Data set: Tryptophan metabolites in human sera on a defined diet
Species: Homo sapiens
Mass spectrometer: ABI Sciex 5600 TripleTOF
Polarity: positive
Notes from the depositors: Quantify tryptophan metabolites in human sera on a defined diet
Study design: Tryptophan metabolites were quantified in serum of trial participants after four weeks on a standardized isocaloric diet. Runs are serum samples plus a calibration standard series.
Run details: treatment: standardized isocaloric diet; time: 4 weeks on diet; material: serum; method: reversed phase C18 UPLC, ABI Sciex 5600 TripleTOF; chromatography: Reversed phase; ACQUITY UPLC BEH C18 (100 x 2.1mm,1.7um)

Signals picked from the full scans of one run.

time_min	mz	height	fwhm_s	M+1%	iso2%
0.58	352.355	1.6e3	14	-	-
0.58	353.359	8.3e2	18	-	-
0.69	110.018	1.9e3	9	16	16
0.69	130.098	1.9e3	9	-	-
0.69	147.127	1.4e3	11	-	-
0.77	90.984	1.0e4	14	1	-
0.77	200.062	1.2e3	18	7	-
0.77	191.097	1.2e3	14	21	-
0.77	408.970	9.8e2	9	-	-
0.81	226.976	4.3e4	11	6	2
0.81	158.980	2.4e4	16	3	1
0.81	327.091	1.9e3	11	9	-
0.81	106.960	1.2e3	14	-	-
0.81	413.318	8.3e2	14	-	-
0.85	430.967	4.5e4	11	12	4
0.85	498.964	3.2e4	11	37	-
0.85	362.971	2.6e4	11	9	4
0.85	242.953	7.9e3	11	5	10
0.85	446.944	7.3e3	11	9	12
0.85	378.947	5.2e3	11	8	13
0.85	294.974	4.5e3	11	-	-
0.85	219.107	1.8e3	14	13	-
0.85	174.956	1.7e3	14	3	10
0.85	310.950	1.1e3	11	-	-
0.92	162.129	2.4e4	9	-	-
0.92	114.076	1.0e4	9	-	-
0.92	104.116	5.4e3	9	-	-
0.92	129.078	1.1e3	9	-	-
0.96	309.166	7.5e3	7	-	-
0.96	291.152	2.1e3	7	-	-
1.00	116.081	2.0e4	7	-	-
1.00	203.074	2.0e4	9	12	3
1.00	61.043	7.1e3	7	-	-
1.00	163.076	2.3e3	7	-	-
1.00	280.125	2.2e3	9	-	-
1.00	140.081	1.9e3	12	-	-
1.00	138.067	1.7e3	11	-	-
1.00	97.036	1.2e3	7	-	-
1.00	85.035	9.8e2	9	-	-
1.04	144.116	1.0e4	9	-	-
1.04	276.151	6.1e3	7	-	-
1.04	245.102	5.0e3	7	-	-
1.04	294.038	3.3e3	12	-	-
1.04	166.100	2.6e3	12	-	-
1.04	414.097	2.6e3	9	27	-
1.04	370.119	1.7e3	7	-	-
1.04	290.110	1.5e3	9	-	-
1.04	145.063	1.0e3	9	-	-
1.04	244.107	8.5e2	12	-	-
1.04	200.066	8.3e2	9	-	-
1.08	287.143	1.8e3	9	-	-
1.08	187.078	1.0e3	14	-	-
1.08	278.042	8.8e2	7	-	-
1.11	241.181	9.3e2	9	-	-
1.15	54.012	8.7e3	9	-	-
1.15	130.098	6.6e3	9	-	-
1.15	130.978	1.4e3	9	-	-
1.15	158.977	1.4e3	9	-	-
1.15	96.968	1.4e3	9	-	-
1.19	79.027	2.1e4	7	6	11
1.19	169.053	1.0e4	7	-	-
1.19	185.049	2.6e3	7	-	-
1.19	142.038	2.2e3	7	-	-
1.19	325.198	9.9e2	7	-	-
1.23	182.100	2.8e4	7	-	-
1.23	64.002	3.0e3	7	-	-
1.23	195.969	2.1e3	7	-	-
1.23	186.078	1.0e3	23	-	-
1.27	269.056	3.7e3	12	-	-
1.27	279.152	1.2e3	9	-	-
1.34	86.103	1.7e4	16	-	-
1.34	206.010	8.9e3	7	10	-
1.34	234.009	8.2e3	9	12	-
1.34	178.011	3.7e3	7	-	-
1.34	133.979	1.4e3	9	-	-
1.34	161.977	1.2e3	7	-	-
1.34	115.970	1.1e3	9	-	-
1.34	113.045	8.8e2	16	-	-
1.38	132.114	1.3e4	14	-	-
1.50	130.062	2.5e3	9	10	-
1.50	84.051	8.6e2	9	-	-
1.57	137.058	1.0e3	11	-	-
1.69	294.189	1.5e3	16	25	-
1.73	276.175	1.6e3	16	24	-
1.77	86.067	3.1e3	9	-	-
1.80	79.027	2.3e3	41	-	-
1.80	153.081	1.1e3	9	6	-
1.80	129.081	9.4e2	14	-	-
1.84	128.082	3.1e3	11	-	-
1.84	155.097	2.6e3	9	-	-
1.84	109.085	1.8e3	7	-	-
1.84	232.180	1.6e3	9	-	-
2.19	120.091	1.7e4	9	-	-
2.19	166.103	1.7e4	7	-	-
2.19	121.094	4.8e3	7	-	-
2.19	103.063	3.3e3	7	12	-
2.19	149.075	2.5e3	7	11	-
2.19	131.062	1.5e3	7	-	-
2.19	107.058	1.2e3	7	-	-
2.19	258.149	1.1e3	9	-	-
2.19	119.718	8.3e2	7	-	-
2.34	79.027	1.2e3	48	8	-
2.42	167.073	1.6e3	9	13	-
2.42	352.355	1.6e3	23	-	-
2.57	272.168	1.9e3	7	-	-
2.65	144.079	1.2e3	9	-	-
2.65	145.944	8.5e2	101	12	-
2.69	328.179	1.3e3	9	-	-
2.72	100.084	5.7e3	7	-	-
2.84	204.030	1.2e3	7	-	-
2.84	199.050	1.2e3	7	-	-
2.95	117.945	1.1e3	106	-	-
2.99	98.970	1.2e3	18	-	-
3.07	188.090	8.6e4	9	-	-
3.07	189.094	2.3e4	9	-	-
3.07	130.098	1.9e3	9	-	-
3.07	84.087	8.3e2	14	-	-
3.11	217.129	1.4e3	9	16	5
3.22	176.092	3.0e3	14	-	-
3.26	246.196	3.0e3	7	-	-
3.26	155.085	1.1e3	11	-	-
3.26	137.073	8.9e2	14	-	-
3.38	316.248	2.7e3	7	-	-
3.38	157.099	1.2e3	14	-	-
3.45	169.114	1.1e3	7	-	-
3.64	272.167	1.6e3	12	-	-
3.68	100.084	3.1e3	9	-	-
3.80	130.978	2.4e3	53	11	8
3.80	112.965	1.8e3	101	-	-
3.80	89.946	1.2e3	53	-	-
3.80	186.077	1.2e3	21	-	-
3.84	114.101	8.7e2	9	-	-
3.84	239.116	8.7e2	11	-	-
3.84	181.104	8.4e2	11	-	-
4.10	169.103	4.8e3	7	-	-
4.10	227.113	4.6e3	7	-	-
4.10	123.091	3.4e3	7	-	-
4.10	151.090	3.3e3	7	-	-
4.10	95.093	9.9e2	9	-	-
4.10	141.105	9.6e2	9	-	-
4.14	173.098	1.4e3	7	-	-
4.33	156.117	3.4e3	14	-	-
4.33	196.115	3.0e3	7	-	-
4.33	158.977	2.8e3	62	-	-
4.33	139.088	2.3e3	11	-	-
4.45	197.148	1.1e3	7	-	-
4.53	182.134	1.2e3	14	-	-
4.64	275.174	1.3e4	7	-	-
4.68	211.117	8.4e2	9	-	-
4.79	217.131	2.8e3	7	-	-
4.83	144.115	2.1e3	9	-	-
4.83	125.118	1.1e3	9	-	-
4.99	209.101	2.7e3	7	-	-
4.99	169.103	1.7e3	11	-	-
4.99	123.091	1.2e3	7	-	-
4.99	151.090	1.0e3	11	-	-
5.10	187.116	3.0e3	18	-	-
5.10	227.114	2.7e3	7	-	-
5.14	114.101	9.3e2	9	-	-
5.18	195.102	2.9e3	9	-	-
5.41	271.147	1.3e3	12	-	-
5.41	169.103	1.2e3	14	22	-
5.41	123.092	1.1e3	9	8	-
5.41	187.116	9.3e2	11	-	-
5.41	114.101	8.5e2	9	-	-
5.56	227.153	7.5e3	14	23	-
5.56	285.164	5.6e3	9	-	-
5.56	245.166	2.8e3	16	-	-
5.56	316.098	2.0e3	14	-	-
5.56	169.103	1.4e3	12	-	-
5.60	170.135	4.6e4	7	-	-
5.60	210.133	2.6e4	7	-	-
5.60	152.122	8.5e3	7	-	-
5.60	142.136	8.0e3	7	-	-
5.60	153.106	6.2e3	7	-	-
5.60	135.093	3.5e3	7	-	-
5.60	125.107	3.5e3	7	-	-
5.60	107.095	1.5e3	9	-	-
5.75	211.167	8.3e2	14	-	-
5.98	120.091	1.2e3	9	-	-
6.06	194.136	2.8e3	14	17	-
6.14	199.165	1.6e4	7	-	-
6.14	172.151	7.8e3	7	16	-
6.14	155.122	3.3e3	11	16	-
6.14	109.111	2.2e3	9	-	-
6.17	241.132	4.0e3	12	-	-
6.29	286.235	2.1e3	9	-	-
6.40	206.103	1.4e3	7	-	-
6.40	299.176	8.2e2	9	-	-
6.56	241.132	7.2e3	7	-	-
6.60	304.214	1.5e3	7	-	-
6.75	239.118	1.1e3	9	-	-
6.75	155.086	1.1e3	7	-	-
6.79	153.038	1.2e3	9	-	-
6.79	223.119	8.8e2	12	-	-
6.86	139.125	9.1e2	11	-	-
6.94	273.199	8.2e2	9	16	-
7.17	301.154	1.8e3	7	-	-
7.32	185.134	1.5e3	9	-	-
7.44	171.119	1.2e4	9	-	-
